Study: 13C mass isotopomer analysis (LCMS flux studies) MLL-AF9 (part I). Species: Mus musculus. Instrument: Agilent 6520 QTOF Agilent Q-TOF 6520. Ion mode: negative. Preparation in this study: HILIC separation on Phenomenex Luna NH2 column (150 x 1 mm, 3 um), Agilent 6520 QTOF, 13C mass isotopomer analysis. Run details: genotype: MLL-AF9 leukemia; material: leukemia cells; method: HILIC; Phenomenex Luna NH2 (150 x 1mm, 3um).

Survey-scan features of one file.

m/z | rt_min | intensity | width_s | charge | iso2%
249.035 | 20.02 | 2.4e3 | 9 | - | -
246.888 | 20.04 | 2.2e3 | 42 | - | -
195.809 | 20.04 | 1.9e3 | 172 | - | -
444.241 | 20.04 | 1.4e3 | 19 | - | -
527.276 | 20.04 | 1.2e3 | 163 | 1 | -
331.105 | 20.06 | 1.7e3 | 8 | - | -
195.812 | 20.06 | 1.5e3 | 10 | - | -
276.930 | 20.12 | 3.6e3 | 85 | - | -
292.888 | 20.16 | 1.5e3 | 14 | - | -
255.821 | 20.17 | 1.4e3 | 35 | - | -
344.029 | 20.21 | 1.2e3 | 15 | - | -
210.926 | 20.24 | 4.4e3 | 11 | - | -
249.032 | 20.24 | 2.5e3 | 41 | - | -
249.033 | 20.29 | 2.4e3 | 8 | - | -
274.051 | 20.29 | 1.8e3 | 44 | - | -
331.102 | 20.29 | 1.7e3 | 70 | - | -
515.283 | 20.37 | 1.6e3 | 41 | - | -
513.294 | 20.41 | 1.7e3 | 65 | - | -
325.029 | 20.42 | 2.2e3 | 40 | - | -
196.905 | 20.44 | 1.8e3 | 15 | - | -
197.806 | 20.46 | 2.3e3 | 133 | - | -
235.180 | 20.46 | 1.3e3 | 25 | - | -
198.954 | 20.47 | 2.0e3 | 57 | - | -
344.030 | 20.49 | 1.2e3 | 36 | - | -
257.817 | 20.56 | 1.3e3 | 39 | - | -
263.006 | 20.56 | 1.2e3 | 39 | - | -
489.270 | 20.57 | 1.5e3 | 12 | - | -
338.893 | 20.61 | 1.3e3 | 10 | - | -
288.906 | 20.62 | 1.9e3 | 9 | - | -
119.034 | 20.71 | 3.5e3 | 175 | - | -
489.276 | 20.71 | 1.5e3 | 12 | - | -
248.883 | 20.74 | 1.2e3 | 53 | - | -
246.889 | 20.77 | 1.8e3 | 68 | - | -
270.880 | 20.81 | 1.2e3 | 49 | - | -
257.819 | 20.82 | 1.3e3 | 7 | - | -
307.077 | 20.82 | 1.2e3 | 25 | - | -
217.001 | 20.82 | 1.2e3 | 11 | - | -
580.256 | 20.86 | 1.4e3 | 132 | - | -
198.950 | 20.96 | 1.7e3 | 8 | - | -
345.088 | 20.97 | 2.1e3 | 71 | - | -
156.944 | 21.02 | 2.2e3 | 131 | - | -
358.156 | 21.02 | 1.2e3 | 54 | - | -
515.279 | 21.06 | 1.4e3 | 12 | - | -
274.054 | 21.09 | 1.3e3 | 20 | - | -
318.888 | 21.11 | 1.2e3 | 7 | - | -
489.273 | 21.14 | 1.4e3 | 33 | - | -
263.002 | 21.14 | 1.2e3 | 22 | - | -
283.263 | 21.16 | 1.9e3 | 27 | - | -
219.844 | 21.19 | 1.6e3 | 107 | - | -
329.091 | 21.19 | 1.3e3 | 44 | - | -
235.180 | 21.22 | 1.3e3 | 71 | - | -
134.894 | 21.26 | 2.1e3 | 40 | - | -
255.821 | 21.31 | 1.4e3 | 115 | - | -
274.051 | 21.32 | 1.5e3 | 64 | - | -
217.004 | 21.34 | 1.2e3 | 37 | - | -
997.014 | 21.37 | 2.6e3 | 6 | - | -
329.919 | 21.37 | 2.1e3 | 11 | - | -
325.025 | 21.37 | 1.8e3 | 80 | - | -
956.975 | 21.37 | 1.3e3 | 168 | - | -
515.277 | 21.41 | 1.3e3 | 13 | - | -
263.007 | 21.47 | 1.2e3 | 26 | - | -
214.911 | 21.49 | 2.7e3 | 17 | - | -
283.263 | 21.51 | 2.0e3 | 134 | - | -
257.817 | 21.61 | 1.5e3 | 117 | - | -
379.908 | 21.64 | 1.9e3 | 81 | - | -
263.006 | 21.76 | 1.5e3 | 38 | - | -
274.877 | 21.76 | 1.3e3 | 9 | - | -
489.275 | 21.76 | 1.2e3 | 31 | - | -
362.894 | 21.82 | 1.4e3 | 62 | - | -
335.901 | 21.89 | 2.9e3 | 35 | - | -
156.944 | 21.94 | 2.5e3 | 51 | - | -
307.078 | 22.01 | 1.3e3 | 84 | - | -
210.929 | 22.02 | 5.5e3 | 155 | - | -
379.905 | 22.02 | 1.5e3 | 6 | - | -
110.898 | 22.04 | 1.5e3 | 29 | - | -
274.880 | 22.14 | 1.3e3 | 77 | - | -
246.891 | 22.14 | 1.3e3 | 19 | - | -
195.810 | 22.16 | 1.5e3 | 32 | - | -
194.910 | 22.21 | 1.3e3 | 9 | - | -
249.035 | 22.24 | 1.6e3 | 11 | - | -
247.041 | 22.27 | 3.1e3 | 128 | - | -
219.842 | 22.27 | 1.6e3 | 9 | - | -
381.904 | 22.29 | 1.2e3 | 52 | - | -
221.841 | 22.37 | 1.3e3 | 171 | - | -
331.918 | 22.39 | 3.5e3 | 358 | - | -
246.889 | 22.39 | 1.2e3 | 14 | - | -
219.846 | 22.41 | 1.4e3 | 16 | - | -
217.003 | 22.42 | 1.9e3 | 39 | - | -
194.910 | 22.42 | 1.5e3 | 27 | - | -
310.904 | 22.51 | 1.6e3 | 10 | - | -
956.974 | 22.51 | 1.4e3 | 25 | - | -
617.236 | 22.51 | 1.2e3 | 25 | - | -
171.137 | 22.61 | 1.3e3 | 84 | - | -
249.034 | 22.62 | 1.4e3 | 20 | - | -
333.913 | 22.66 | 1.2e3 | 32 | - | -
196.903 | 22.67 | 2.8e3 | 212 | - | -
217.001 | 22.71 | 1.4e3 | 7 | - | -
209.933 | 22.72 | 1.6e3 | 160 | - | -
434.892 | 22.72 | 1.5e3 | 127 | - | -
397.864 | 22.72 | 1.2e3 | 58 | - | -
219.845 | 22.79 | 1.7e3 | 49 | - | -
434.891 | 22.79 | 1.4e3 | 67 | - | -
313.908 | 22.91 | 4.0e3 | 312 | - | -
364.890 | 22.91 | 1.2e3 | 80 | - | -
956.975 | 22.94 | 1.3e3 | 95 | - | -
134.894 | 22.96 | 1.4e3 | 66 | - | -
440.871 | 22.97 | 4.8e3 | 304 | - | -
194.905 | 22.99 | 1.4e3 | 28 | - | -
380.904 | 23.01 | 4.1e3 | 257 | - | -
176.044 | 23.02 | 1.3e3 | 42 | - | -
318.887 | 23.06 | 2.1e3 | 220 | - | -
257.819 | 23.06 | 1.6e3 | 105 | - | -
503.276 | 23.07 | 1.3e3 | 65 | - | -
379.908 | 23.09 | 2.1e3 | 110 | - | -
249.033 | 23.11 | 1.3e3 | 7 | - | -
397.864 | 23.12 | 1.3e3 | 87 | - | -
441.871 | 23.14 | 1.9e3 | 233 | - | -
209.934 | 23.14 | 1.5e3 | 77 | - | -
381.905 | 23.17 | 1.2e3 | 44 | - | -
277.931 | 23.19 | 1.4e3 | 139 | - | -
138.934 | 23.19 | 1.3e3 | 85 | - | -
249.036 | 23.21 | 1.4e3 | 6 | - | -
274.880 | 23.26 | 1.7e3 | 62 | - | -
255.821 | 23.29 | 1.3e3 | 80 | - | -
332.915 | 23.34 | 5.7e3 | 352 | - | -
333.914 | 23.36 | 1.3e3 | 62 | - | -
261.920 | 23.36 | 1.2e3 | 10 | - | -
219.843 | 23.39 | 1.5e3 | 19 | - | -
617.236 | 23.41 | 1.2e3 | 101 | - | -
518.848 | 23.42 | 1.5e3 | 270 | - | -
329.921 | 23.46 | 3.3e3 | 199 | - | -
210.931 | 23.49 | 5.3e3 | 214 | - | -
283.264 | 23.49 | 1.4e3 | 28 | - | -
337.898 | 23.51 | 3.8e3 | 143 | - | -
439.875 | 23.52 | 2.4e3 | 260 | - | -
275.934 | 23.64 | 1.8e3 | 250 | - | -
315.904 | 23.71 | 1.4e3 | 57 | - | -
198.954 | 23.72 | 2.5e3 | 197 | - | -
277.933 | 23.72 | 1.4e3 | 12 | - | -
442.869 | 23.72 | 1.4e3 | 106 | - | -
311.910 | 23.86 | 4.1e3 | 192 | - | -
337.898 | 23.94 | 4.1e3 | 156 | - | -
288.909 | 23.94 | 2.9e3 | 226 | - | -
329.922 | 23.97 | 2.8e3 | 37 | - | -
134.895 | 23.97 | 1.4e3 | 164 | - | -
249.035 | 24.02 | 1.3e3 | 51 | - | -
329.920 | 24.06 | 2.3e3 | 10 | - | -
636.244 | 24.09 | 1.4e3 | 153 | - | -
379.908 | 24.14 | 1.7e3 | 131 | - | -
249.035 | 24.16 | 1.4e3 | 24 | - | -
395.867 | 24.16 | 1.2e3 | 144 | - | -
474.841 | 24.21 | 1.2e3 | 49 | - | -
217.002 | 24.22 | 1.4e3 | 26 | - | -
397.862 | 24.27 | 1.4e3 | 50 | - | -
194.903 | 24.31 | 1.2e3 | 6 | - | -
364.889 | 24.31 | 1.2e3 | 48 | - | -
338.896 | 24.34 | 3.4e3 | 277 | - | -
198.952 | 24.34 | 2.0e3 | 21 | - | -
209.932 | 24.37 | 1.4e3 | 8 | - | -
397.867 | 24.41 | 1.3e3 | 11 | - | -
287.909 | 24.42 | 1.2e3 | 18 | - | -
396.864 | 24.46 | 3.7e3 | 266 | - | -
209.934 | 24.47 | 1.5e3 | 115 | - | -
217.004 | 24.49 | 1.2e3 | 44 | - | -
311.910 | 24.51 | 3.8e3 | 121 | - | -
277.927 | 24.51 | 1.2e3 | 5 | - | -
137.936 | 24.59 | 1.7e3 | 31 | - | -
333.915 | 24.59 | 1.2e3 | 62 | - | -
277.931 | 24.69 | 1.3e3 | 109 | - | -
248.974 | 24.71 | 2.8e3 | 10 | - | -
255.822 | 24.72 | 1.3e3 | 32 | - | -
287.912 | 24.74 | 1.4e3 | 135 | - | -
283.266 | 24.77 | 1.3e3 | 11 | - | -
247.040 | 24.79 | 2.9e3 | 127 | - | -
119.035 | 24.81 | 4.9e3 | 31 | - | -
141.017 | 24.81 | 2.4e3 | 12 | - | -
705.992 | 24.81 | 2.1e3 | 4 | - | -
966.997 | 24.81 | 2.0e3 | 7 | - | -
283.263 | 24.81 | 1.8e3 | 92 | - | -
315.904 | 24.81 | 1.3e3 | 21 | - | -
956.974 | 24.82 | 1.4e3 | 119 | - | -
397.868 | 24.82 | 1.4e3 | 15 | - | -
618.232 | 24.82 | 1.3e3 | 124 | - | -
214.914 | 24.86 | 3.6e3 | 247 | - | -
329.922 | 24.87 | 2.8e3 | 100 | - | -
310.901 | 24.91 | 2.5e3 | 178 | - | -
198.954 | 24.99 | 2.3e3 | 45 | - | -
221.841 | 24.99 | 1.3e3 | 73 | - | -
249.034 | 25.02 | 1.2e3 | 32 | - | -
294.889 | 25.04 | 1.3e3 | 149 | - | -
283.265 | 25.07 | 1.7e3 | 23 | - | -
352.858 | 25.11 | 1.3e3 | 34 | - | -
255.822 | 25.14 | 1.2e3 | 11 | - | -
263.005 | 25.17 | 3.2e3 | 137 | - | -
275.936 | 25.19 | 1.5e3 | 24 | - | -
288.910 | 25.21 | 3.3e3 | 151 | - | -
364.889 | 25.21 | 1.5e3 | 51 | - | -
503.275 | 25.24 | 1.5e3 | 101 | - | -
318.886 | 25.31 | 1.6e3 | 28 | - | -
335.901 | 25.41 | 4.2e3 | 276 | - | -
